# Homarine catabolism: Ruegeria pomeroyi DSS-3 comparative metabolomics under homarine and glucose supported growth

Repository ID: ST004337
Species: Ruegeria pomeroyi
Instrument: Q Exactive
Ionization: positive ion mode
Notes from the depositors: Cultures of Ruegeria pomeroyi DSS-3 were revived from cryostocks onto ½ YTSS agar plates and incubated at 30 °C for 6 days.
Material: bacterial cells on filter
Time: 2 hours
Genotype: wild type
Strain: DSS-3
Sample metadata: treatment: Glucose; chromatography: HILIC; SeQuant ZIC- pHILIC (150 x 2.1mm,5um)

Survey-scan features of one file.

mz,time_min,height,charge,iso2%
398.8111,14.49,1.8e4,-,-
120.0657,14.49,1.7e4,-,-
297.0567,14.51,5.0e4,1,-
149.0639,14.51,2.8e4,-,-
284.8698,14.51,2.6e4,-,-
270.1481,14.51,2.3e4,-,-
300.8437,14.51,1.8e4,-,-
215.0162,14.53,6.9e4,-,-
147.0765,14.54,3.8e4,-,-
308.0910,14.58,5.6e4,-,-
318.8926,14.58,3.7e4,-,-
102.0554,14.58,3.1e4,-,-
105.0743,14.63,4.0e4,-,-
396.8700,14.63,1.6e4,-,-
164.9206,14.66,1.9e5,-,-
276.9207,14.66,2.8e4,-,-
180.8944,14.68,6.1e4,-,-
198.9435,14.68,3.9e4,-,-
281.9832,14.68,1.7e4,-,-
224.9790,14.70,4.4e4,-,-
262.8973,14.71,2.7e4,-,-
86.0970,14.71,2.0e4,-,-
60.0582,14.75,1.6e5,-,-
88.0763,14.75,1.2e5,-,-
141.0004,14.75,6.8e4,-,-
112.0621,14.75,5.7e4,-,-
96.0561,14.75,2.8e4,-,-
204.9131,14.75,2.7e4,-,-
264.0714,14.75,1.6e4,-,-
240.9568,14.78,4.9e4,-,-
239.9228,14.78,3.3e4,-,-
141.0004,14.81,6.8e4,-,-
60.0582,14.83,1.7e5,-,-
138.0914,14.83,7.0e4,-,-
94.0455,14.83,4.4e4,-,-
502.0023,14.83,2.4e4,-,-
340.8747,14.85,2.4e4,-,-
306.0752,14.88,3.1e4,-,-
106.0528,14.88,1.6e4,-,-
105.0427,14.90,7.6e4,-,-
64.0165,14.93,1.9e5,-,-
60.0582,14.95,1.6e5,-,-
222.1125,14.96,2.3e4,-,-
444.0315,14.96,1.7e4,-,-
261.1209,15.07,3.3e4,-,-
614.1620,15.07,1.6e4,-,-
75.0560,15.20,1.1e5,-,-
399.1444,15.23,2.4e4,-,-
483.9916,15.23,1.9e4,-,-
298.9023,15.26,2.4e4,-,-
93.0452,15.30,2.3e4,-,-
84.9118,15.33,1.8e4,-,-
220.9254,15.36,8.5e4,-,-
259.1474,15.36,2.0e4,-,-
112.0621,15.38,1.0e5,-,-
95.0609,15.38,9.8e4,-,-
212.0741,15.38,4.2e4,-,-
96.0561,15.38,4.2e4,-,-
120.0558,15.38,2.7e4,-,-
226.0532,15.38,2.2e4,-,-
107.0608,15.38,2.1e4,-,-
97.0514,15.38,1.6e4,-,-
99.0557,15.41,4.6e4,-,-
316.1883,15.43,3.2e4,-,-
123.0555,15.44,6.0e4,-,-
95.0496,15.44,4.1e4,-,-
420.3316,15.46,2.0e4,-,-
139.0503,15.46,1.9e4,-,-
141.0005,15.48,9.3e4,-,-
216.0948,15.48,2.0e4,-,-
296.9615,15.49,1.8e4,-,-
250.0509,15.51,2.3e4,-,-
166.1356,15.52,1.1e5,-,-
164.1262,15.52,8.5e4,-,-
63.0642,15.52,2.3e4,-,-
234.1852,15.52,1.7e4,-,-
112.1124,15.57,4.7e4,-,-
300.8847,15.57,1.6e4,-,-
150.1126,15.60,2.8e4,-,-
138.9688,15.60,1.6e4,-,-
203.0067,15.62,3.2e4,-,-
216.0956,15.62,1.8e4,-,-
149.1033,15.63,1.9e4,-,-
91.0548,15.68,3.3e4,-,-
211.1693,15.68,2.2e4,-,-
134.0934,15.70,2.4e4,-,-
220.8871,15.70,1.7e4,-,-
750.2941,15.71,4.2e4,1,-
275.9278,15.71,1.7e4,-,-
166.1390,15.73,3.3e4,-,-
223.9450,15.75,2.7e4,-,-
150.1026,15.76,1.6e4,-,-
103.0870,15.79,2.2e5,-,-
98.0717,15.79,2.1e5,-,-
73.0767,15.79,2.0e5,-,-
60.0582,15.79,2.0e5,-,-
97.0765,15.79,1.8e5,-,-
69.0454,15.79,1.6e5,-,-
117.0661,15.79,1.6e5,-,-
89.0715,15.79,1.5e5,-,-
85.0766,15.79,1.3e5,-,-
117.1025,15.79,1.3e5,-,-
102.0666,15.79,1.3e5,-,-
115.0869,15.79,1.2e5,-,-
113.0712,15.79,1.1e5,-,-
111.0920,15.79,1.1e5,-,-
76.0764,15.79,1.0e5,-,-
91.0507,15.79,1.0e5,-,-
140.0818,15.79,8.7e4,-,-
124.0870,15.79,7.8e4,-,-
112.0872,15.79,7.4e4,-,-
100.0873,15.79,7.0e4,-,-
128.0819,15.79,6.9e4,-,-
131.0816,15.79,6.8e4,-,-
126.0664,15.79,6.7e4,-,-
89.0351,15.79,6.7e4,-,-
146.0927,15.79,6.5e4,-,-
100.0510,15.79,6.5e4,-,-
99.0921,15.79,6.1e4,-,-
127.0867,15.79,6.0e4,-,-
114.0665,15.79,5.9e4,-,-
154.0974,15.79,5.5e4,-,-
145.0971,15.79,4.9e4,-,-
147.0764,15.79,4.8e4,-,-
109.0763,15.79,4.7e4,-,-
129.0660,15.79,4.7e4,-,-
113.1076,15.79,4.3e4,-,-
127.0503,15.79,3.9e4,-,-
103.0507,15.79,3.9e4,-,-
162.0087,15.79,3.7e4,-,-
132.0768,15.79,3.7e4,-,-
117.1138,15.79,3.1e4,-,-
115.0505,15.79,2.9e4,-,-
119.0829,15.79,2.9e4,-,-
92.0711,15.79,2.8e4,-,-
133.0608,15.79,2.8e4,-,-
60.0564,15.79,2.7e4,-,-
136.0869,15.79,2.6e4,-,-
85.0402,15.79,2.5e4,-,-
270.1481,15.79,2.4e4,-,-
152.0819,15.79,2.0e4,-,-
159.0765,15.79,1.9e4,-,-
108.0560,15.79,1.9e4,-,-
72.0451,15.79,1.8e4,-,-
338.9237,15.79,1.7e4,-,-
137.0823,15.79,1.6e4,-,-
153.0771,15.79,1.6e4,-,-
218.9842,15.82,3.9e4,-,-
180.9040,15.82,2.4e4,-,-
128.1071,15.82,1.9e4,-,-
280.9838,15.82,1.8e4,-,-
142.0863,15.82,1.6e4,-,-
142.9481,15.86,1.0e5,-,-
186.9120,15.86,2.0e4,-,-
160.9014,15.87,1.9e4,-,-
97.0845,15.89,1.7e4,-,-
260.0104,15.90,1.9e4,-,-
250.1779,15.92,2.4e4,-,-
236.8991,15.94,2.1e4,-,-
300.9764,15.95,2.2e4,-,-
223.9546,16.00,2.0e4,-,-
88.0763,16.05,1.1e5,-,-
859.2839,16.06,2.2e4,-,-
149.1033,16.06,1.8e4,-,-
338.8852,16.06,1.7e4,-,-
217.9502,16.14,3.9e4,-,-
164.9300,16.16,7.5e4,-,-
234.0770,16.16,7.2e4,-,-
242.9074,16.18,2.8e4,-,-
278.9031,16.19,3.7e4,-,-
218.9364,16.21,3.1e4,-,-
239.9321,16.24,2.6e4,-,-
140.9591,16.27,2.8e4,-,-
201.9727,16.27,1.7e4,-,-
190.0499,16.29,4.7e4,-,-
144.9275,16.32,1.5e5,-,-
299.9427,16.32,2.0e4,-,-
240.9183,16.32,1.6e4,-,-
183.9747,16.35,2.1e4,-,-
155.1067,16.35,1.8e4,-,-
62.9825,16.39,1.3e5,-,-
294.9726,16.40,1.6e4,-,-
78.9563,16.42,5.2e4,-,-
268.8934,16.42,2.7e4,-,-
234.9178,16.42,2.5e4,-,-
219.9296,16.42,1.7e4,-,-
278.9949,16.43,1.7e4,-,-
101.0350,16.45,1.6e4,-,-
64.0165,16.58,2.0e5,-,-
275.9279,16.62,1.8e4,-,-
136.9499,16.64,3.5e4,-,-
857.2698,16.66,6.6e4,1,-
879.2508,16.66,3.2e4,-,-
315.9201,16.75,2.5e4,-,-
256.2271,16.75,2.2e4,-,-
86.0970,16.75,1.6e4,-,-
218.8956,16.77,2.7e4,-,-
219.1532,16.85,4.9e4,-,-
204.1344,16.90,7.8e4,-,-
111.0395,16.90,2.7e4,-,-
